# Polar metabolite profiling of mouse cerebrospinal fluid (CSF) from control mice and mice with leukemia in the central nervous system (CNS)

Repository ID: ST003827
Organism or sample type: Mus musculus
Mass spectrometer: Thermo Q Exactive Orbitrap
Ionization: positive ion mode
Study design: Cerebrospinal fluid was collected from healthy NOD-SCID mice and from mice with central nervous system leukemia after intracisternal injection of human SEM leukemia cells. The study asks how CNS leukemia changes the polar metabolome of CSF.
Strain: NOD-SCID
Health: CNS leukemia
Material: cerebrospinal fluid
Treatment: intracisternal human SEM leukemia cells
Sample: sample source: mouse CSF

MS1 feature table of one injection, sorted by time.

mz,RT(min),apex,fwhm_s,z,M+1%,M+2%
299.087,10.38,5.0e5,22,-,-,-
170.081,10.38,3.6e5,41,-,-,-
342.138,10.38,3.3e5,11,-,-,-
284.076,10.38,3.0e5,62,-,-,-
379.134,10.38,2.6e5,32,-,-,-
236.123,10.41,1.6e6,16,-,-,-
380.118,10.41,9.7e5,29,-,-,-
288.071,10.41,8.4e5,43,-,-,-
233.065,10.41,6.1e5,14,-,-,-
332.155,10.41,5.6e5,11,-,-,-
326.107,10.43,1.2e6,24,-,-,-
350.107,10.43,1.1e6,30,-,-,-
329.061,10.43,7.2e5,16,-,-,-
235.056,10.43,6.8e5,24,-,-,-
436.107,10.43,5.6e5,38,-,-,-
273.071,10.43,5.6e5,17,-,-,-
400.086,10.43,5.3e5,17,-,-,-
434.128,10.43,4.8e5,56,-,-,-
428.082,10.43,4.8e5,21,-,-,-
372.092,10.43,4.2e5,72,-,-,-
341.097,10.43,4.2e5,51,-,-,-
323.107,10.43,3.3e5,49,-,-,-
295.084,10.43,3.2e5,72,-,-,-
196.081,10.43,3.2e5,24,-,-,-
462.123,10.43,2.9e5,38,-,-,-
102.074,10.43,2.9e5,27,-,-,-
171.040,10.43,2.7e5,22,-,-,-
376.123,10.43,2.5e5,24,-,-,-
391.134,10.43,2.2e5,21,-,-,-
348.092,10.46,1.6e6,19,1,17,-
206.066,10.46,1.6e6,17,-,-,-
174.039,10.46,1.6e6,14,-,-,-
177.066,10.46,1.0e6,24,-,-,-
216.050,10.46,9.2e5,38,-,-,-
130.086,10.46,8.8e5,41,-,-,-
262.102,10.46,5.9e5,21,-,-,-
285.071,10.46,5.5e5,14,-,-,-
249.060,10.46,5.2e5,10,-,-,-
317.097,10.46,4.4e5,45,-,-,-
347.107,10.46,4.3e5,48,-,-,-
224.055,10.46,4.2e5,21,-,-,-
309.100,10.46,3.2e5,27,-,-,-
389.118,10.46,2.9e5,22,-,-,-
145.061,10.46,2.5e5,8,-,-,-
315.081,10.46,2.3e5,13,-,-,-
146.045,10.49,1.5e6,24,-,-,-
173.055,10.49,9.0e5,21,-,-,-
258.060,10.49,8.2e5,73,-,-,-
208.081,10.49,7.4e5,40,-,-,-
289.052,10.49,7.3e5,13,-,-,-
300.070,10.49,5.7e5,38,-,-,-
382.133,10.49,5.2e5,49,-,-,-
365.068,10.49,4.4e5,21,-,-,-
444.078,10.49,3.8e5,10,-,-,-
447.072,10.49,3.0e5,16,-,-,-
237.079,10.49,2.8e5,24,-,-,-
357.092,10.49,2.5e5,11,-,-,-
85.028,10.49,2.3e5,32,-,-,-
248.076,10.51,2.2e6,43,-,-,-
275.087,10.51,2.1e6,88,-,-,-
276.071,10.51,2.0e6,60,-,-,-
290.086,10.51,1.8e6,24,-,-,-
322.076,10.51,1.4e6,68,-,-,-
235.092,10.51,1.4e6,21,-,-,-
312.128,10.51,1.4e6,14,-,-,-
366.102,10.51,1.2e6,65,-,-,-
214.071,10.51,1.0e6,51,-,-,-
354.102,10.51,8.7e5,57,-,-,-
335.108,10.51,7.4e5,30,-,-,-
352.086,10.51,7.2e5,96,-,-,-
188.055,10.51,7.1e5,37,-,-,-
233.026,10.51,6.4e5,14,-,-,-
113.023,10.51,6.2e5,21,-,-,-
173.044,10.51,5.1e5,11,-,-,-
340.063,10.51,4.6e5,19,-,-,-
375.102,10.51,3.7e5,56,-,-,-
405.113,10.51,3.6e5,68,-,-,-
300.082,10.51,3.5e5,11,-,-,-
270.060,10.51,3.4e5,67,-,-,-
342.102,10.51,3.2e5,24,-,-,-
254.065,10.51,2.9e5,60,-,-,-
411.052,10.51,2.9e5,11,-,-,-
357.081,10.51,2.8e5,70,-,-,-
382.097,10.51,2.8e5,14,-,-,-
176.082,10.51,2.7e5,32,-,-,-
316.102,10.51,2.6e5,45,-,-,-
169.060,10.51,2.6e5,29,-,-,-
313.051,10.51,2.5e5,10,-,-,-
209.076,10.51,2.3e5,11,-,-,-
345.092,10.51,2.3e5,30,-,-,-
337.087,10.54,2.2e6,14,1,15,-
261.071,10.54,1.9e6,13,-,-,-
164.055,10.54,1.7e6,11,-,-,-
260.196,10.54,1.7e6,17,1,15,-
277.139,10.54,1.5e6,13,-,-,-
226.055,10.54,1.3e6,10,-,-,-
195.076,10.54,1.2e6,38,-,-,-
371.060,10.54,1.1e6,21,-,-,-
217.081,10.54,8.8e5,16,-,-,-
396.113,10.54,8.5e5,72,-,-,-
392.118,10.54,8.3e5,54,-,-,-
360.092,10.54,7.8e5,111,-,-,-
410.128,10.54,6.8e5,80,-,-,-
332.097,10.54,6.8e5,41,-,-,-
438.123,10.54,6.4e5,70,-,-,-
398.128,10.54,5.5e5,37,-,-,-
439.019,10.54,5.1e5,11,-,-,-
367.133,10.54,4.3e5,29,-,-,-
140.034,10.54,3.8e5,119,-,-,-
180.065,10.54,3.4e5,33,-,-,-
317.060,10.54,2.8e5,6,-,-,-
395.128,10.54,2.5e5,41,-,-,-
444.134,10.54,2.2e5,18,-,-,-
291.082,10.56,1.8e6,13,-,-,-
365.117,10.56,6.4e5,48,-,-,-
251.040,10.56,4.7e5,11,-,-,-
342.081,10.56,3.5e5,97,-,-,-
140.070,10.56,3.1e5,65,-,-,-
152.070,10.56,2.7e5,48,-,-,-
338.118,10.59,4.2e5,43,-,-,-
168.029,10.62,7.0e5,13,-,-,-
393.113,10.62,5.8e5,21,-,-,-
307.065,10.62,4.4e5,54,-,-,-
314.087,10.62,3.6e5,54,-,-,-
217.031,10.62,2.9e5,6,-,-,-
449.090,10.62,2.3e5,29,-,-,-
206.113,10.64,8.7e5,19,-,-,-
333.092,10.64,4.4e5,29,-,-,-
337.123,10.64,4.1e5,56,-,-,-
353.107,10.64,3.7e5,27,-,-,-
230.053,10.64,3.7e5,13,-,-,-
276.155,10.64,3.6e5,10,-,-,-
193.060,10.64,3.0e5,180,-,-,-
164.008,10.64,2.9e5,11,-,-,-
120.044,10.64,2.5e5,14,-,-,-
178.050,10.64,2.1e5,16,-,-,-
201.050,10.67,1.3e6,14,-,-,-
182.044,10.67,6.6e5,21,-,-,-
144.102,10.67,4.9e5,10,-,-,-
194.045,10.67,4.1e5,18,-,-,-
480.134,10.67,3.4e5,67,-,-,-
210.076,10.67,3.4e5,29,-,-,-
189.066,10.67,3.3e5,142,-,-,-
241.081,10.67,2.6e5,24,-,-,-
379.133,10.67,2.4e5,24,-,-,-
429.113,10.67,2.4e5,11,-,-,-
116.070,10.67,2.1e5,29,-,-,-
212.055,10.70,2.1e6,19,-,-,-
244.045,10.70,1.1e6,22,-,-,-
247.128,10.70,4.9e5,11,-,-,-
230.077,10.70,4.5e5,13,-,-,-
219.133,10.70,4.2e5,13,-,-,-
468.134,10.70,3.4e5,86,-,-,-
230.075,10.70,3.3e5,13,-,-,-
183.040,10.70,3.2e5,27,-,-,-
247.139,10.70,3.1e5,8,-,-,-
194.092,10.70,2.8e5,53,-,-,-
425.091,10.70,2.1e5,21,-,-,-
442.119,10.70,1.9e5,10,-,-,-
424.144,10.72,4.8e5,30,-,-,-
172.024,10.72,2.4e5,10,-,-,-
128.034,10.75,2.0e6,80,-,-,-
263.123,10.75,8.1e5,14,-,-,-
207.061,10.75,4.2e5,37,-,-,-
431.079,10.75,3.7e5,37,-,-,-
367.076,10.75,3.6e5,19,-,-,-
379.086,10.75,3.1e5,25,-,-,-
391.086,10.78,1.4e6,21,-,-,-
328.086,10.78,1.2e6,14,-,-,-
387.091,10.78,7.1e5,59,-,-,-
454.154,10.78,6.4e5,19,-,-,-
426.123,10.78,5.7e5,56,-,-,-
316.065,10.78,5.7e5,59,-,-,-
335.096,10.78,4.4e5,38,-,-,-
333.042,10.78,3.9e5,16,-,-,-
250.055,10.78,3.3e5,11,-,-,-
432.031,10.78,2.3e5,16,-,-,-
331.076,10.78,2.0e5,16,-,-,-
272.076,10.80,1.5e6,53,-,-,-
335.072,10.80,6.5e5,13,-,-,-
358.076,10.80,3.3e5,115,-,-,-
496.129,10.80,2.7e5,46,-,-,-
442.155,10.80,2.3e5,13,-,-,-
277.102,10.83,1.9e6,6,-,-,-
306.081,10.83,1.2e6,60,-,-,-
219.097,10.83,9.4e5,6,-,-,-
356.118,10.83,8.0e5,19,-,-,-
309.128,10.83,7.7e5,10,-,-,-
205.154,10.83,6.9e5,18,-,-,-
208.045,10.83,6.3e5,30,-,-,-
295.113,10.83,5.8e5,8,-,-,-
346.076,10.83,4.3e5,91,-,-,-
261.107,10.83,3.5e5,13,-,-,-
466.117,10.83,3.4e5,96,-,-,-
256.092,10.83,3.3e5,22,-,-,-
423.123,10.83,2.8e5,24,-,-,-
387.103,10.83,2.7e5,32,-,-,-
303.118,10.83,2.4e5,21,-,-,-
446.091,10.83,2.1e5,22,-,-,-
202.118,10.83,2.1e5,18,-,-,-
